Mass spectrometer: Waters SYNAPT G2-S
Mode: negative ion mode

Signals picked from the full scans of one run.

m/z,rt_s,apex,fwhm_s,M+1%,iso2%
491.262,397,2.7e3,6,-,-
165.019,397,2.1e3,5,-,-
309.038,397,1.7e3,5,-,-
225.114,397,1.1e3,7,-,-
528.261,397,9.0e2,7,-,-
337.074,397,7.9e2,7,-,-
566.268,397,7.9e2,14,-,-
382.194,397,6.8e2,19,-,-
199.097,397,5.8e2,13,-,-
380.177,397,5.7e2,8,-,-
313.109,398,4.2e3,7,20,-
245.139,398,3.0e3,6,-,-
267.121,398,2.0e3,4,-,-
221.079,398,1.8e3,12,-,-
471.224,398,1.8e3,6,33,-
283.024,398,1.3e3,7,-,-
345.227,398,1.3e3,6,-,-
155.108,398,1.2e3,9,-,-
349.200,398,1.1e3,6,-,-
612.241,398,6.4e2,33,-,-
249.112,398,4.4e2,14,-,-
447.199,399,2.1e3,4,-,-
515.186,399,7.3e2,7,-,-
485.221,399,5.7e2,6,-,-
317.150,400,3.3e3,3,-,-
257.130,400,1.7e3,4,-,-
483.204,400,1.0e3,13,-,-
551.320,400,8.2e2,5,-,-
596.247,400,7.6e2,38,-,-
389.218,400,6.8e2,5,-,-
514.892,400,5.0e2,24,-,-
149.024,401,2.5e3,4,-,-
545.276,401,1.2e3,19,50,-
327.217,401,1.2e3,6,-,-
467.209,401,9.9e2,4,-,-
338.042,401,6.2e2,25,-,-
509.217,402,3.5e3,4,-,-
367.211,402,2.7e3,5,-,-
441.213,402,2.2e3,5,31,-
171.103,402,1.8e3,9,-,-
401.158,402,1.2e3,11,32,-
463.195,402,9.5e2,5,-,-
484.208,402,8.8e2,8,-,-
435.199,402,7.9e2,5,-,-
335.184,402,4.9e2,5,-,-
577.201,402,4.6e2,5,-,-
557.307,403,2.6e3,4,-,-
496.272,403,2.3e3,6,-,-
213.113,403,1.7e3,4,-,-
383.206,403,1.3e3,9,-,-
310.932,403,8.8e2,7,-,-
281.101,403,8.6e2,4,-,-
289.106,403,6.9e2,8,-,-
537.305,403,5.2e2,21,-,-
645.192,403,4.7e2,6,-,-
413.160,403,4.7e2,8,-,-
309.096,403,4.3e2,18,-,-
395.165,404,1.7e3,4,-,-
492.240,404,1.1e3,6,37,-
317.197,404,1.0e3,4,-,-
339.179,404,8.4e2,7,-,-
409.259,404,7.4e2,6,-,-
385.221,404,6.1e2,16,-,-
802.557,404,6.1e2,18,58,-
271.061,404,5.2e2,9,-,-
345.098,404,4.5e2,6,-,-
523.198,406,2.5e3,3,-,-
325.069,406,2.3e3,5,-,-
121.030,406,1.8e3,5,-,-
571.287,406,1.1e3,41,-,-
198.114,406,9.3e2,10,-,-
237.114,406,7.2e2,8,-,-
570.307,406,6.7e2,8,-,-
295.119,406,6.6e2,16,-,-
109.029,406,5.1e2,6,-,-
473.284,406,4.6e2,6,-,-
544.294,407,3.4e3,5,-,-
693.308,407,1.7e3,9,41,25
452.239,407,6.0e2,10,-,-
547.292,408,2.1e3,12,33,-
337.163,408,1.3e3,7,-,-
533.308,408,1.1e3,7,-,-
494.287,408,9.7e2,8,40,-
615.278,408,5.0e2,8,-,-
349.003,408,4.7e2,10,-,-
433.220,408,4.5e2,10,-,-
499.199,409,1.8e3,7,-,-
566.236,409,1.3e3,16,-,-
359.109,409,1.0e3,5,-,-
413.214,409,4.9e2,19,-,-
575.190,410,2.8e3,3,-,-
421.258,410,2.4e3,6,35,-
291.082,410,2.4e3,8,-,-
544.258,410,2.2e3,4,-,-
139.113,410,1.4e3,8,-,-
488.221,410,1.2e3,3,-,-
303.217,410,1.2e3,3,-,-
287.092,410,1.1e3,6,-,-
343.118,410,9.3e2,4,-,-
193.086,410,8.0e2,6,-,-
